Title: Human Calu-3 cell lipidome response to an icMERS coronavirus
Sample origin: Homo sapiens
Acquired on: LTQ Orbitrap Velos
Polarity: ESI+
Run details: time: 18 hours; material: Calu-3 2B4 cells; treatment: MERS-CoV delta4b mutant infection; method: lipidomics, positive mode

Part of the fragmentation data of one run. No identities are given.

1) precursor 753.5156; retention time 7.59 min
**above 25% of base peak** 376.3058 377.2740 378.2596

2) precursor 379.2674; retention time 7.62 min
**above 25% of base peak** 294.2097 295.1916 304.1926 379.2683
**below 25%** 210.1324 211.1347 293.2060 303.1900 305.1952 360.2560

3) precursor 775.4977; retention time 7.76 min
**above 25% of base peak** 398.2762 399.2736 400.2716

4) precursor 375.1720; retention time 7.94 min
**above 25% of base peak** 293.1675 302.1478 358.2203
**below 25%** 209.0409 292.2699

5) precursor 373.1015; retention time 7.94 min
**above 25% of base peak** 128.9539 149.0593 174.0581 187.0981 197.0964 201.1447 294.3160 299.3404 335.2362 337.2508

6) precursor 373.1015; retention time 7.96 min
**above 25% of base peak** 327.2704 355.2198 356.1626
**below 25%** 288.2164 291.1216 310.2326 313.1913 315.1980 337.3720 354.2542

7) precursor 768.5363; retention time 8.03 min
**above 25% of base peak** 376.3076 393.3618 751.4359
**below 25%** 465.3181 485.1603 629.3568 683.0890 750.0643

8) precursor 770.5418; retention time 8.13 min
**above 25% of base peak** 376.3235 393.3820 394.2568 463.2434 585.4792 686.3080 727.4857 746.8728 752.6882 753.5511

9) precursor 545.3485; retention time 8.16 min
**above 25% of base peak** 170.0379 376.3930 377.3840 527.3627
**below 25%** 460.2442 471.4099 485.3617 487.3872 501.2886 528.5171

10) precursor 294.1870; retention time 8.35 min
**above 25% of base peak** 277.2281
**below 25%** 168.0991 209.1039 210.1130 259.2196 275.1950 276.2411

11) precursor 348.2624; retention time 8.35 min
**above 25% of base peak** 264.1344 292.2019 306.1813 348.2654
**below 25%** 169.1196 180.0780 199.1694 222.1237 331.2645

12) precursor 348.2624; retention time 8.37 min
**above 25% of base peak** 264.1284 306.1874
**below 25%** 199.2502 265.1479 292.2304 294.2127 316.3298 320.2194 330.3474 331.3328

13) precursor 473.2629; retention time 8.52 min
**above 25% of base peak** 374.3194 455.3197 456.3468
**below 25%** 97.0824 341.3252 355.3602 397.4209 413.4613 417.3714 438.4394

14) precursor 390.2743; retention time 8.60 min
**above 25% of base peak** 293.2014 307.2798 316.2535 372.3246
**below 25%** 209.1854 292.2050 302.3478 306.2405 330.2343 373.4048

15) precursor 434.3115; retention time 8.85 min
**above 25% of base peak** 350.2439 376.2597 416.2899 434.3138
**below 25%** 164.9212 244.9973 249.1616 333.1408 377.0919 378.1810

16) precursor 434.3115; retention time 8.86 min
**above 25% of base peak** 376.2956 416.3463
**below 25%** 374.1437 375.4192 377.2569 378.2715 389.2621 415.3625 417.2708 434.3052

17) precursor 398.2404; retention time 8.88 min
**above 25% of base peak** 353.2052 362.4300 380.3489 381.3296
**below 25%** 128.8992 338.1971 352.2625 356.2426 366.2981 379.4058

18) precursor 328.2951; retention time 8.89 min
**above 25% of base peak** 105.0334 106.0366 149.0599 179.1042 180.1086 205.0863 206.0896 226.8865 310.1521
**below 25%** 150.0629

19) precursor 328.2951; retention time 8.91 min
**above 25% of base peak** 206.0614 310.2346 311.2707
**below 25%** 149.0605 205.1564 240.2063 253.0826 256.1968 292.2465 293.2451

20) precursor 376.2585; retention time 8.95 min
**above 25% of base peak** 293.1400 302.1467 319.0678 320.0925 358.2475
**below 25%** 209.0180 275.1263 292.1709 359.3397

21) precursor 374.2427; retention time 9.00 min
**above 25% of base peak** 374.2425
**below 25%** 316.2235 336.2501 355.2494 357.1390

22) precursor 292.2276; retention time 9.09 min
**above 25% of base peak** 274.2394 275.2117
**below 25%** 156.0519 166.0738 170.1665 194.1666 239.1635 257.1830

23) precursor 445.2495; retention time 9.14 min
**above 25% of base peak** 427.4263 428.4060 429.1585
**below 25%** 277.1671 341.1924 360.2397 371.3099 385.2455 387.3511 436.9619

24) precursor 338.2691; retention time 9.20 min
**above 25% of base peak** 320.2734 321.2452
**below 25%** 268.2771 269.1505 278.1657 280.1775 292.3175 296.3630 303.3319 304.2990

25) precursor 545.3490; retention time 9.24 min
**above 25% of base peak** 413.3408 446.3203 471.4673 485.3854 511.3550 527.4264
**below 25%** 469.4873 487.2774 510.3342 528.5548

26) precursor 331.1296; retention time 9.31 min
**above 25% of base peak** 174.9974 231.0118 275.0396 313.2042
**below 25%** 83.0487 227.1025 253.0536 270.2800 271.1773 312.3344

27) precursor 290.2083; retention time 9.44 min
**above 25% of base peak** 290.2090
**below 25%** 149.0598

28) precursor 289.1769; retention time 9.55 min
**above 25% of base peak** 106.0044 149.0377 271.1629
**below 25%** 88.0584 227.1194 229.2156 233.2145 243.2486 261.2465 272.1263

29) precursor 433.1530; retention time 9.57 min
**above 25% of base peak** 279.0872 321.0175 377.1298
**below 25%** 215.0777 223.0010 244.9908 335.1469 376.2910 387.2052 415.3350

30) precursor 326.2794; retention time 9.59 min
**above 25% of base peak** 205.0336 249.0852 308.2632 309.1915
**below 25%** 140.0271 206.0884 251.0529 254.2442 290.3087 291.2810

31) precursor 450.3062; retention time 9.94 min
**above 25% of base peak** 392.3125
**below 25%** 376.3284 393.1865 394.1516 432.3531

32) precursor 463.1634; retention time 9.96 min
**above 25% of base peak** 275.0080 351.0392 407.1018 463.1650
**below 25%** 376.2598 406.1263

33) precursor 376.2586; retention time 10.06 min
**above 25% of base peak** 293.1384 302.1682 319.1240 320.0926 358.2370
**below 25%** 209.0695 292.1726 318.3117 357.2860 359.2395

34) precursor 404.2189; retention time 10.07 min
**above 25% of base peak** 233.1173 320.1606 320.1975 376.2584 386.2723
**below 25%** 114.0894 128.9535 292.1982 318.2034 349.0611

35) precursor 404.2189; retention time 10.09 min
**above 25% of base peak** 233.1674 376.3010 386.3358 387.2660
**below 25%** 284.2828 302.2907 319.3403 320.1710 332.2787 344.4173

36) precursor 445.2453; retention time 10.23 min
**above 25% of base peak** 427.2436 429.0571
**below 25%** 277.1226 341.1764 360.1316 371.2313 387.3137 389.2214 436.2274 437.0140

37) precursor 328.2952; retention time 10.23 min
**above 25% of base peak** 105.0333 205.0860 206.0894 249.0911 250.0945 310.1521
**below 25%** 106.0367 171.0442 172.0475 292.2237

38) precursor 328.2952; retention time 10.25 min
**above 25% of base peak** 205.0421 206.0415 310.1742
**below 25%** 105.0257 250.0709 251.0580 292.2966 311.2109

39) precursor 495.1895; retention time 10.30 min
**above 25% of base peak** 439.1676 477.3983 478.3379
**below 25%** 300.3568 369.3084 392.2752 394.3328 435.3213 437.3620 449.2572

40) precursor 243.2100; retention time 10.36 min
**above 25% of base peak** 145.0326 147.0333 159.0338 161.0511 173.1114 187.1407 201.1253 215.1270
**below 25%** 131.0702 225.2394

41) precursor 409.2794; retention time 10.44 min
**above 25% of base peak** 391.2944 392.4001
**below 25%** 187.1350 311.2998 335.2563 349.3067 356.3957 363.3720 374.4030 381.4318

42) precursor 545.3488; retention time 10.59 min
**above 25% of base peak** 469.3553 487.4388 527.3236 528.3913
**below 25%** 123.1523 249.8835 461.4179 464.2656 485.3033 510.5732

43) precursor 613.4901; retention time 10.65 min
**above 25% of base peak** 613.4873
**below 25%** 108.0632 128.9529 322.1463 358.0697 377.8223 487.4020 553.4156 579.3176 598.4643

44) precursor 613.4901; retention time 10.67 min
**above 25% of base peak** 318.2773 539.3905 553.3974 595.4943 596.4304 597.4463 598.4442
**below 25%** 355.2503 459.4977 566.7857

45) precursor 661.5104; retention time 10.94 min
**above 25% of base peak** 522.4496 643.5811
**below 25%** 474.4665 549.4455 587.5993

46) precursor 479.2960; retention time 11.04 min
**above 25% of base peak** 325.2710 367.2692 392.2534 479.2921
**below 25%** 128.9531 140.8500 304.3668 308.1996 374.2467 449.2762

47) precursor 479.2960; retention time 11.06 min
**above 25% of base peak** 367.4016 392.4315 419.2695 460.5159 461.4369
**below 25%** 318.3692 420.2984 421.4394 443.2987 462.4437

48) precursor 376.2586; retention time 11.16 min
**above 25% of base peak** 293.1869 302.2110 318.2482 358.2497
**below 25%** 209.1766 291.2441 292.1528 306.1599 320.1370 359.2587

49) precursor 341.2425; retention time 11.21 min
**above 25% of base peak** 219.0707 293.2088 323.2735 324.2278
**below 25%** 113.9718 128.0003 148.9855 182.0728 269.1577 278.2213

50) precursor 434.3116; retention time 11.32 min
**above 25% of base peak** 147.1170 171.1487 244.9974 321.0310 376.2594 377.0888 378.0944 416.3521
**below 25%** 98.9838 118.9035

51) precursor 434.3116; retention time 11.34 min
**above 25% of base peak** 321.1296 323.0058 371.4526 374.2678 376.3611 378.1705 415.6854 416.3746 417.3771
**below 25%** 398.3983

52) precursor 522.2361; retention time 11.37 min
**above 25% of base peak** 109.9423 123.8716 164.9216 227.0414 236.2220 390.7675 465.2008 503.4233

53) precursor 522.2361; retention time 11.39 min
**above 25% of base peak** 449.1408 504.4190 505.2664
**below 25%** 424.4667 440.2616 462.1824 466.2627 477.9029 503.5749 513.9339

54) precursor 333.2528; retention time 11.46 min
**above 25% of base peak** 250.1786 277.2054 315.2204
**below 25%** 149.1497 211.0643 249.1873 259.1414 287.2135 297.3693 316.2838

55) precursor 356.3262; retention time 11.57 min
**above 25% of base peak** 103.0749 149.0604 150.0631 189.9562 270.1295 286.0081 318.2398 338.1798 338.3042
**below 25%** 189.1280

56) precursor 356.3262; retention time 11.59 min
**above 25% of base peak** 338.3070
**below 25%** 149.0278 189.1742 283.2305 284.3527 300.2280 310.2763 318.3589 324.2718 339.3192

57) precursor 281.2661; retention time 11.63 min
**above 25% of base peak** 245.2475 263.2573 264.2555
**below 25%** 246.2499

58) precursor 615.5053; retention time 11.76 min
**above 25% of base peak** 318.3092 319.3737 320.2371 502.4676 597.6124 598.6155
**below 25%** 503.4823 555.4805 580.4333 599.5550

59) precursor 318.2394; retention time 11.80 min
**above 25% of base peak** 300.2132
**below 25%** 149.0682 194.1310 204.1113 262.3045 290.2307 301.2514

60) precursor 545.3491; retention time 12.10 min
**above 25% of base peak** 487.4004 527.3561 528.4442
**below 25%** 301.0750 451.4999 485.2250 489.2014 510.4393 515.9017 526.4059
